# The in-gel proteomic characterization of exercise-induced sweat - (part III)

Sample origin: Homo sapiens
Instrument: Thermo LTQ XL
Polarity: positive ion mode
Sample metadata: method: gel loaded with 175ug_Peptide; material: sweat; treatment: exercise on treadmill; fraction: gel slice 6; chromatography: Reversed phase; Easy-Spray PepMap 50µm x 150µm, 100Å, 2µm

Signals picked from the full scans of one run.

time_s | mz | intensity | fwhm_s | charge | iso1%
3248 | 1697.310 | 9.6e3 | 55 | - | -
3248 | 1583.540 | 9.0e3 | 56 | - | -
3248 | 1347.665 | 6.9e3 | 287 | - | -
3248 | 1119.519 | 6.7e3 | 204 | - | -
3248 | 1238.639 | 6.0e3 | 305 | - | -
3248 | 495.182 | 5.9e3 | 56 | - | -
3248 | 1602.320 | 5.8e3 | 56 | - | -
3248 | 699.346 | 5.5e3 | 83 | - | -
3258 | 1599.123 | 3.0e4 | 28 | - | -
3258 | 1598.924 | 2.6e4 | 28 | - | -
3258 | 1598.322 | 2.0e4 | 46 | 1 | 134
3258 | 1601.127 | 1.7e4 | 46 | - | -
3258 | 1598.523 | 1.6e4 | 65 | - | -
3258 | 1694.307 | 1.4e4 | 46 | - | -
3258 | 1596.128 | 1.3e4 | 92 | - | -
3258 | 1599.726 | 7.9e3 | 46 | - | -
3258 | 1689.904 | 7.8e3 | 92 | - | -
3258 | 1535.103 | 6.6e3 | 74 | - | -
3258 | 954.465 | 6.1e3 | 83 | - | -
3258 | 528.192 | 5.8e3 | 83 | - | -
3258 | 1540.283 | 4.6e3 | 120 | - | -
3267 | 1586.876 | 1.3e4 | 101 | - | -
3267 | 1589.653 | 1.2e4 | 46 | - | -
3267 | 1587.981 | 8.4e3 | 65 | 3 | 227
3267 | 476.290 | 6.4e3 | 56 | - | -
3267 | 1536.463 | 6.3e3 | 83 | 3 | 210
3267 | 1689.605 | 5.9e3 | 46 | 2 | 163
3267 | 415.037 | 5.0e3 | 147 | - | -
3276 | 1584.983 | 1.4e4 | 129 | - | -
3276 | 1588.206 | 1.1e4 | 120 | - | -
3276 | 1695.711 | 9.5e3 | 92 | - | -
3276 | 1673.094 | 7.7e3 | 46 | - | -
3276 | 1541.010 | 7.5e3 | 73 | - | -
3276 | 771.473 | 6.6e3 | 139 | - | -
3276 | 1686.406 | 6.5e3 | 73 | - | -
3276 | 458.225 | 6.4e3 | 130 | - | -
3286 | 1692.304 | 9.0e3 | 138 | - | -
3286 | 1882.563 | 8.8e3 | 111 | - | -
3286 | 1115.981 | 7.5e3 | 167 | - | -
3286 | 1577.646 | 5.7e3 | 101 | - | -
3286 | 1218.587 | 5.3e3 | 83 | - | -
3295 | 1578.200 | 1.0e4 | 55 | - | -
3295 | 1581.761 | 9.8e3 | 83 | - | -
3295 | 1691.410 | 7.1e3 | 83 | - | -
3295 | 676.862 | 7.0e3 | 129 | - | -
3295 | 732.384 | 5.9e3 | 83 | - | -
3295 | 418.996 | 5.9e3 | 92 | - | -
3295 | 1702.405 | 5.5e3 | 74 | 2 | 115
3304 | 1694.108 | 1.2e4 | 249 | - | -
3304 | 1688.205 | 7.5e3 | 65 | - | -
3304 | 1116.582 | 7.2e3 | 120 | - | -
3304 | 1589.222 | 6.3e3 | 148 | - | -
3304 | 1585.981 | 5.7e3 | 64 | - | -
3304 | 671.338 | 4.8e3 | 148 | - | -
3313 | 1696.805 | 1.1e4 | 102 | - | -
3313 | 1782.980 | 7.7e3 | 65 | - | -
3313 | 1687.404 | 7.1e3 | 83 | - | -
3313 | 1579.092 | 5.5e3 | 64 | - | -
3313 | 1699.105 | 5.2e3 | 65 | - | -
3322 | 393.298 | 1.1e4 | 267 | - | -
3322 | 1696.106 | 1.1e4 | 65 | - | -
3322 | 1153.861 | 8.8e3 | 111 | - | -
3322 | 1704.906 | 7.5e3 | 111 | - | -
3322 | 1690.605 | 7.5e3 | 101 | - | -
3322 | 1707.105 | 7.1e3 | 111 | - | -
3322 | 1452.793 | 6.8e3 | 74 | - | -
3322 | 1258.309 | 6.0e3 | 102 | - | -
3322 | 1546.007 | 5.6e3 | 64 | - | -
3322 | 1113.585 | 5.2e3 | 139 | - | -
3331 | 1690.209 | 7.3e3 | 65 | - | -
3331 | 761.350 | 7.1e3 | 139 | - | -
3331 | 1780.349 | 6.0e3 | 64 | - | -
3341 | 944.493 | 1.5e4 | 75 | - | -
3341 | 1700.510 | 7.2e3 | 92 | - | -
3350 | 1695.105 | 8.4e3 | 111 | - | -
3350 | 1702.808 | 8.2e3 | 75 | - | -
3350 | 1647.883 | 6.6e3 | 65 | - | -
3350 | 526.262 | 5.8e3 | 185 | - | -
3359 | 1116.183 | 1.1e4 | 74 | - | -
3359 | 551.258 | 5.8e3 | 110 | - | -
3359 | 584.802 | 5.2e3 | 56 | - | -
3369 | 1587.092 | 9.9e3 | 138 | - | -
3369 | 1587.876 | 9.6e3 | 92 | - | -
3369 | 1697.510 | 9.3e3 | 120 | - | -
3369 | 412.256 | 5.9e3 | 102 | - | -
3369 | 1038.586 | 5.4e3 | 37 | - | -
3378 | 945.496 | 1.3e4 | 93 | - | -
3378 | 1543.464 | 1.1e4 | 64 | - | -
3378 | 1692.305 | 1.1e4 | 101 | 1 | 84
3378 | 1689.612 | 7.2e3 | 56 | - | -
3378 | 1587.983 | 5.6e3 | 91 | - | -
3378 | 648.285 | 5.4e3 | 102 | - | -
3387 | 1688.505 | 7.4e3 | 110 | - | -
3387 | 1580.874 | 7.2e3 | 92 | - | -
3387 | 899.485 | 6.1e3 | 65 | - | -
3387 | 1693.013 | 6.1e3 | 110 | - | -
3397 | 1695.906 | 1.3e4 | 75 | - | -
3397 | 1696.710 | 9.8e3 | 63 | 1 | 79
3397 | 832.442 | 5.7e3 | 138 | - | -
3397 | 1785.856 | 4.8e3 | 101 | - | -
3397 | 1151.582 | 4.4e3 | 82 | - | -
3406 | 1695.606 | 1.1e4 | 138 | - | -
3406 | 1588.647 | 7.6e3 | 46 | - | -
3406 | 376.899 | 5.9e3 | 101 | - | -
3406 | 1698.902 | 5.5e3 | 36 | - | -
3406 | 1690.903 | 5.3e3 | 65 | - | -
3406 | 1687.600 | 5.0e3 | 54 | - | -
3415 | 487.219 | 3.0e4 | 35 | - | -
3415 | 445.226 | 2.6e4 | 35 | - | -
3415 | 451.243 | 1.5e4 | 45 | - | -
3415 | 569.213 | 1.4e4 | 45 | - | -
3415 | 1691.302 | 1.4e4 | 63 | - | -
3415 | 514.239 | 1.4e4 | 45 | - | -
3415 | 466.204 | 1.1e4 | 45 | - | -
3415 | 1692.108 | 1.1e4 | 193 | - | -
3415 | 1539.013 | 5.5e3 | 54 | - | -
3415 | 1537.283 | 4.1e3 | 35 | - | -
3423 | 1701.808 | 7.3e3 | 73 | - | -
3423 | 418.995 | 5.9e3 | 126 | - | -
3432 | 407.279 | 2.7e4 | 27 | - | -
3432 | 1692.707 | 1.2e4 | 82 | - | -
3432 | 1697.204 | 7.8e3 | 82 | - | -
3441 | 1695.809 | 7.5e3 | 73 | - | -
3451 | 1691.112 | 7.6e3 | 73 | - | -
3460 | 1593.199 | 1.0e4 | 202 | - | -
3460 | 400.219 | 8.3e3 | 64 | - | -
3469 | 898.447 | 4.1e4 | 55 | 1 | 35
3469 | 554.304 | 3.1e4 | 55 | - | -
3469 | 1006.543 | 2.4e4 | 55 | 1 | 53
3469 | 1694.610 | 2.0e4 | 73 | - | -
3469 | 1141.606 | 2.0e4 | 55 | - | -
3469 | 1677.412 | 1.9e4 | 46 | 1 | 50
3469 | 1677.744 | 1.7e4 | 64 | - | -
3469 | 873.979 | 1.6e4 | 73 | 2 | 72
3469 | 483.231 | 1.5e4 | 46 | - | -
3469 | 526.262 | 1.5e4 | 55 | - | -
3469 | 732.384 | 1.5e4 | 55 | - | -
3469 | 359.157 | 1.4e4 | 73 | - | -
3469 | 499.749 | 1.4e4 | 46 | - | -
3469 | 456.172 | 1.3e4 | 55 | - | -
3469 | 909.497 | 1.1e4 | 64 | 2 | 73
3469 | 648.284 | 1.1e4 | 37 | - | -
3469 | 526.310 | 1.0e4 | 46 | - | -
3469 | 412.255 | 9.9e3 | 73 | - | -
3469 | 421.121 | 9.6e3 | 46 | - | -
3469 | 729.378 | 9.1e3 | 64 | - | -
3469 | 1252.627 | 8.9e3 | 64 | - | -
3469 | 511.251 | 8.8e3 | 37 | - | -
3469 | 1693.201 | 8.3e3 | 55 | - | -
3469 | 428.178 | 8.2e3 | 55 | - | -
3469 | 382.209 | 8.1e3 | 81 | - | -
3469 | 458.224 | 7.4e3 | 64 | - | -
3469 | 529.261 | 7.4e3 | 46 | - | -
3469 | 549.216 | 7.4e3 | 46 | - | -
3469 | 472.240 | 6.7e3 | 229 | - | -
3478 | 980.481 | 4.4e4 | 55 | 1 | 42
3478 | 1534.799 | 3.9e4 | 46 | 1 | 64
3478 | 1463.761 | 3.1e4 | 55 | 1 | 78
3478 | 1042.537 | 3.1e4 | 46 | 1 | 25
3478 | 1352.718 | 3.1e4 | 46 | 1 | 67
3478 | 824.445 | 3.0e4 | 46 | 2 | 90
3478 | 767.902 | 2.9e4 | 55 | - | -
3478 | 944.494 | 2.8e4 | 37 | 3 | 142
3478 | 870.452 | 2.7e4 | 55 | - | -
3478 | 355.234 | 2.3e4 | 64 | - | -
3478 | 765.364 | 2.3e4 | 46 | 1 | 29
3478 | 1135.586 | 2.2e4 | 55 | 1 | 87
3478 | 893.459 | 2.2e4 | 55 | 1 | 50
3478 | 1408.742 | 2.1e4 | 37 | - | -
3478 | 1451.787 | 2.1e4 | 37 | 1 | 58
3478 | 970.496 | 2.1e4 | 64 | - | -
3478 | 1647.883 | 2.0e4 | 46 | 1 | 55
3478 | 1154.365 | 2.0e4 | 46 | - | -
3478 | 1281.681 | 1.8e4 | 46 | 1 | 88
3478 | 636.321 | 1.6e4 | 55 | - | -
3478 | 456.282 | 1.6e4 | 73 | - | -
3478 | 357.250 | 1.6e4 | 46 | - | -
3478 | 1677.074 | 1.5e4 | 46 | 1 | 100
3478 | 642.346 | 1.5e4 | 46 | - | -
3478 | 960.022 | 1.4e4 | 128 | 2 | 75
3478 | 598.350 | 1.4e4 | 55 | - | -
3478 | 371.229 | 1.3e4 | 55 | - | -
3478 | 1035.568 | 1.3e4 | 46 | - | -
3478 | 1380.687 | 1.2e4 | 55 | - | -
3478 | 601.319 | 1.2e4 | 55 | - | -
3478 | 490.743 | 1.2e4 | 37 | - | -
3478 | 954.465 | 1.2e4 | 64 | - | -
3478 | 584.801 | 1.2e4 | 37 | - | -
3478 | 1119.517 | 1.2e4 | 55 | - | -
3478 | 1347.665 | 1.2e4 | 37 | 1 | 61
3478 | 788.452 | 1.1e4 | 55 | - | -
3478 | 761.351 | 1.1e4 | 46 | - | -
3478 | 1592.948 | 1.0e4 | 91 | - | -
3478 | 520.189 | 9.5e3 | 37 | - | -
3478 | 699.347 | 9.5e3 | 46 | - | -
3478 | 351.215 | 9.2e3 | 27 | - | -
3478 | 1580.045 | 8.8e3 | 73 | - | -
3478 | 383.266 | 8.3e3 | 55 | - | -
3478 | 671.338 | 8.0e3 | 55 | - | -
3478 | 1218.589 | 7.9e3 | 46 | - | -
3478 | 476.290 | 7.7e3 | 64 | - | -
3478 | 1253.685 | 7.3e3 | 46 | 1 | 117
3478 | 652.305 | 7.1e3 | 156 | - | -
3478 | 781.347 | 6.9e3 | 37 | - | -
3478 | 535.267 | 6.8e3 | 46 | - | -
3488 | 700.436 | 4.8e4 | 44 | - | -
3488 | 601.367 | 4.5e4 | 36 | - | -
3488 | 375.224 | 3.3e4 | 35 | - | -
3488 | 502.298 | 2.4e4 | 27 | - | -
3488 | 1066.628 | 2.0e4 | 44 | 1 | 48
3488 | 387.272 | 2.0e4 | 44 | - | -
3488 | 944.567 | 1.7e4 | 35 | - | -
3488 | 1324.694 | 1.6e4 | 55 | - | -
3488 | 369.225 | 1.1e4 | 63 | - | -
3488 | 901.536 | 1.1e4 | 53 | - | -
3497 | 369.243 | 4.0e4 | 26 | - | -
3497 | 1283.769 | 4.0e4 | 44 | 1 | 72
3497 | 351.232 | 3.5e4 | 26 | - | -
3505 | 642.388 | 2.0e4 | 26 | - | -
3505 | 415.233 | 7.0e3 | 35 | - | -
3522 | 352.340 | 3.2e3 | 27 | - | -
3541 | 531.144 | 2.7e3 | 47 | - | -
3551 | 845.523 | 8.9e3 | 57 | - | -
3561 | 537.339 | 3.4e4 | 39 | - | -
3561 | 853.585 | 1.6e4 | 30 | - | -
3561 | 765.496 | 3.2e3 | 30 | - | -
3561 | 855.590 | 2.0e3 | 39 | - | -
3561 | 683.397 | 6.8e2 | 59 | - | -
3561 | 727.424 | 4.5e2 | 68 | - | -
3570 | 713.444 | 2.9e4 | 49 | 1 | 41
3570 | 911.627 | 2.0e4 | 29 | - | -
3570 | 757.470 | 1.6e4 | 49 | 1 | 35
3570 | 801.496 | 5.8e3 | 59 | 1 | 46
3570 | 823.539 | 4.1e3 | 39 | 1 | 42
3570 | 741.439 | 3.7e3 | 39 | - | -
3570 | 913.634 | 2.4e3 | 29 | - | -
3570 | 405.261 | 1.3e3 | 49 | - | -
3570 | 550.628 | 1.2e3 | 79 | 1 | 37
3580 | 969.669 | 2.1e4 | 29 | 1 | 54
3580 | 683.433 | 8.7e3 | 29 | - | -
3580 | 639.407 | 8.2e3 | 29 | - | -
3580 | 727.460 | 7.6e3 | 29 | 1 | 27
3580 | 419.315 | 5.8e3 | 89 | - | -
3580 | 964.714 | 5.7e3 | 29 | - | -
3580 | 509.271 | 1.5e3 | 59 | - | -
3580 | 719.491 | 1.1e3 | 39 | - | -
3580 | 648.647 | 9.1e2 | 49 | - | -
3580 | 375.199 | 5.5e2 | 49 | - | -
3590 | 711.428 | 2.5e3 | 29 | - | -
3590 | 357.282 | 5.8e2 | 98 | - | -
3610 | 441.298 | 1.6e4 | 106 | 1 | 26
3610 | 352.340 | 6.0e3 | 59 | 1 | 20
3610 | 639.629 | 4.2e3 | 59 | 1 | 44
3619 | 384.334 | 1.4e3 | 29 | - | -
3619 | 643.588 | 9.7e2 | 29 | - | -
3619 | 577.519 | 4.1e2 | 49 | - | -
3629 | 955.595 | 2.2e4 | 48 | 1 | 41
3629 | 1083.655 | 1.7e4 | 39 | 1 | 54
3639 | 842.511 | 4.0e4 | 39 | 1 | 37
3639 | 771.473 | 1.6e4 | 39 | - | -
3639 | 1283.771 | 1.2e4 | 39 | 1 | 67
3639 | 387.272 | 7.9e3 | 39 | - | -
3639 | 601.367 | 7.1e3 | 57 | - | -
3649 | 381.280 | 4.6e4 | 48 | 1 | 16
3649 | 1037.543 | 4.1e4 | 57 | 1 | 50
3649 | 998.492 | 3.7e4 | 56 | 1 | 45
3649 | 1352.720 | 3.6e4 | 47 | 1 | 83
3649 | 584.802 | 2.7e4 | 38 | 2 | 47
3649 | 1365.698 | 2.4e4 | 66 | 1 | 42
3649 | 1281.682 | 2.2e4 | 56 | 1 | 65
3649 | 1463.763 | 2.1e4 | 47 | 1 | 71
3649 | 1237.639 | 2.1e4 | 56 | 1 | 38
3649 | 1451.789 | 2.1e4 | 56 | 1 | 77
3649 | 526.262 | 1.9e4 | 38 | - | -
3649 | 676.863 | 1.8e4 | 47 | 2 | 61
3649 | 657.236 | 1.8e4 | 56 | 1 | 32
3649 | 1035.068 | 1.7e4 | 57 | 2 | 132
3649 | 641.344 | 1.7e4 | 56 | 2 | 71
3649 | 490.744 | 1.7e4 | 47 | 2 | 41
3649 | 1535.804 | 1.6e4 | 56 | 1 | 58
3649 | 1135.587 | 1.6e4 | 56 | - | -
3649 | 952.144 | 1.5e4 | 28 | - | -
3649 | 893.460 | 1.4e4 | 56 | 1 | 48
3649 | 535.268 | 1.3e4 | 38 | - | -
3649 | 970.496 | 1.1e4 | 56 | 1 | 44
3649 | 952.815 | 1.0e4 | 28 | - | -
3649 | 1252.630 | 9.6e3 | 47 | 1 | 85
3649 | 1423.795 | 9.5e3 | 56 | 1 | 74
3649 | 1647.885 | 9.5e3 | 47 | - | -
3649 | 1324.723 | 9.4e3 | 47 | 1 | 88
3649 | 950.829 | 8.5e3 | 38 | - | -
3649 | 399.691 | 8.4e3 | 47 | - | -
3649 | 957.470 | 8.2e3 | 38 | - | -
3649 | 397.275 | 7.6e3 | 48 | - | -
3649 | 1007.547 | 7.0e3 | 47 | - | -
3649 | 1550.795 | 6.9e3 | 47 | 1 | 106
3649 | 1254.692 | 6.0e3 | 57 | - | -
3649 | 729.379 | 5.8e3 | 56 | - | -
3649 | 526.310 | 5.8e3 | 47 | - | -
3649 | 889.410 | 5.4e3 | 47 | - | -
3649 | 472.240 | 5.3e3 | 47 | - | -
3649 | 421.122 | 5.3e3 | 47 | - | -
3649 | 1347.665 | 5.0e3 | 56 | - | -
3649 | 761.351 | 4.9e3 | 47 | - | -
3649 | 1022.540 | 4.9e3 | 38 | - | -
3649 | 418.176 | 4.7e3 | 38 | - | -
3649 | 1649.892 | 4.6e3 | 66 | - | -
3649 | 899.485 | 4.5e3 | 47 | - | -
3649 | 476.290 | 4.4e3 | 47 | - | -
3649 | 828.447 | 4.3e3 | 47 | - | -
3649 | 383.296 | 4.0e3 | 57 | - | -
3649 | 383.266 | 3.8e3 | 47 | - | -
3649 | 1020.450 | 3.3e3 | 77 | - | -
3658 | 770.380 | 4.4e4 | 56 | 1 | 30
3658 | 1140.603 | 3.6e4 | 56 | 1 | 55
3658 | 1041.534 | 3.6e4 | 56 | 1 | 59
3658 | 597.347 | 2.5e4 | 56 | 1 | 24
3658 | 980.481 | 1.9e4 | 66 | 1 | 42
3658 | 366.140 | 1.9e4 | 66 | - | -
3658 | 554.305 | 1.9e4 | 56 | 1 | 17
3658 | 765.365 | 1.2e4 | 56 | - | -
3658 | 767.903 | 1.2e4 | 47 | 2 | 82
3658 | 1380.690 | 1.1e4 | 56 | 1 | 69
3658 | 359.157 | 1.1e4 | 56 | - | -
3658 | 355.235 | 1.1e4 | 66 | - | -
3658 | 385.245 | 9.1e3 | 66 | - | -
3658 | 371.229 | 8.9e3 | 56 | - | -
3658 | 395.259 | 8.4e3 | 57 | - | -
3658 | 483.231 | 8.3e3 | 56 | - | -
3658 | 726.397 | 8.1e3 | 38 | - | -
3658 | 699.347 | 7.7e3 | 66 | - | -
3658 | 1119.520 | 6.8e3 | 47 | 1 | 56
3658 | 456.282 | 6.6e3 | 57 | - | -
3658 | 832.443 | 6.5e3 | 47 | 2 | 93
3658 | 873.980 | 6.5e3 | 38 | 2 | 105
3658 | 910.001 | 5.6e3 | 47 | - | -
3658 | 1218.588 | 5.4e3 | 38 | - | -
3658 | 1404.718 | 5.2e3 | 38 | - | -
3658 | 360.324 | 5.2e3 | 48 | - | -
3658 | 400.220 | 4.8e3 | 56 | - | -
3658 | 529.262 | 4.8e3 | 47 | - | -
3658 | 365.285 | 4.6e3 | 38 | - | -
3658 | 571.332 | 4.6e3 | 47 | - | -
3658 | 500.272 | 4.5e3 | 38 | - | -
3658 | 1188.634 | 4.5e3 | 47 | - | -
3658 | 600.336 | 4.4e3 | 38 | - | -
3658 | 394.220 | 4.4e3 | 38 | - | -
3658 | 428.178 | 4.4e3 | 47 | - | -
3658 | 712.353 | 4.4e3 | 47 | - | -
3658 | 1059.516 | 4.4e3 | 38 | - | -
3658 | 1025.503 | 4.2e3 | 47 | - | -
3658 | 1160.612 | 3.9e3 | 38 | - | -
3658 | 914.826 | 3.8e3 | 47 | - | -
3658 | 511.251 | 3.7e3 | 47 | - | -
3658 | 379.265 | 3.6e3 | 38 | - | -
3658 | 620.290 | 3.5e3 | 38 | - | -
3658 | 683.351 | 3.4e3 | 38 | - | -
3658 | 520.190 | 3.4e3 | 47 | - | -
3658 | 781.349 | 3.3e3 | 38 | - | -
3668 | 869.449 | 3.6e4 | 66 | 1 | 42
3668 | 1394.476 | 1.3e4 | 47 | 2 | 144
3668 | 1112.583 | 1.2e4 | 47 | - | -
3668 | 1116.584 | 1.2e4 | 61 | - | -
3668 | 879.442 | 9.9e3 | 71 | - | -
3668 | 1398.977 | 9.6e3 | 47 | - | -
3668 | 551.257 | 8.6e3 | 71 | - | -
3668 | 1677.411 | 7.4e3 | 56 | - | -
3668 | 825.448 | 6.7e3 | 47 | - | -
3668 | 775.901 | 5.8e3 | 38 | 2 | 67
3668 | 949.163 | 5.4e3 | 38 | - | -
3668 | 664.342 | 5.2e3 | 61 | - | -
3668 | 582.300 | 5.1e3 | 47 | - | -
3668 | 457.289 | 4.2e3 | 47 | - | -
3668 | 909.455 | 3.9e3 | 47 | - | -
3668 | 472.277 | 3.8e3 | 48 | - | -
3668 | 1051.519 | 3.5e3 | 47 | - | -
3677 | 1116.183 | 2.4e4 | 61 | - | -
3677 | 1119.383 | 1.6e4 | 47 | - | -
3677 | 1119.182 | 1.4e4 | 61 | - | -
3677 | 1115.782 | 1.4e4 | 61 | - | -
3677 | 991.522 | 8.6e3 | 61 | 1 | 47
3677 | 1115.582 | 6.2e3 | 61 | - | -
3677 | 1118.780 | 5.9e3 | 61 | 1 | 97
3677 | 652.307 | 5.9e3 | 47 | - | -
3677 | 741.438 | 5.8e3 | 61 | - | -
3677 | 788.453 | 5.8e3 | 56 | - | -
3677 | 1120.566 | 5.7e3 | 61 | - | -
3677 | 1201.691 | 5.5e3 | 61 | - | -
3677 | 1123.575 | 5.2e3 | 47 | - | -
3686 | 1115.982 | 2.9e4 | 61 | - | -
3686 | 779.369 | 2.1e4 | 90 | 1 | 26
3686 | 393.298 | 1.9e4 | 71 | 1 | 33
3686 | 1394.727 | 1.7e4 | 52 | 2 | 101
3686 | 1119.582 | 1.3e4 | 61 | - | -
3686 | 437.215 | 8.3e3 | 90 | - | -
3686 | 413.266 | 7.1e3 | 71 | - | -
3686 | 1399.477 | 6.0e3 | 47 | - | -
3696 | 878.438 | 2.5e4 | 71 | - | -
3696 | 1116.383 | 2.2e4 | 61 | - | -
3696 | 1399.225 | 7.4e3 | 52 | - | -
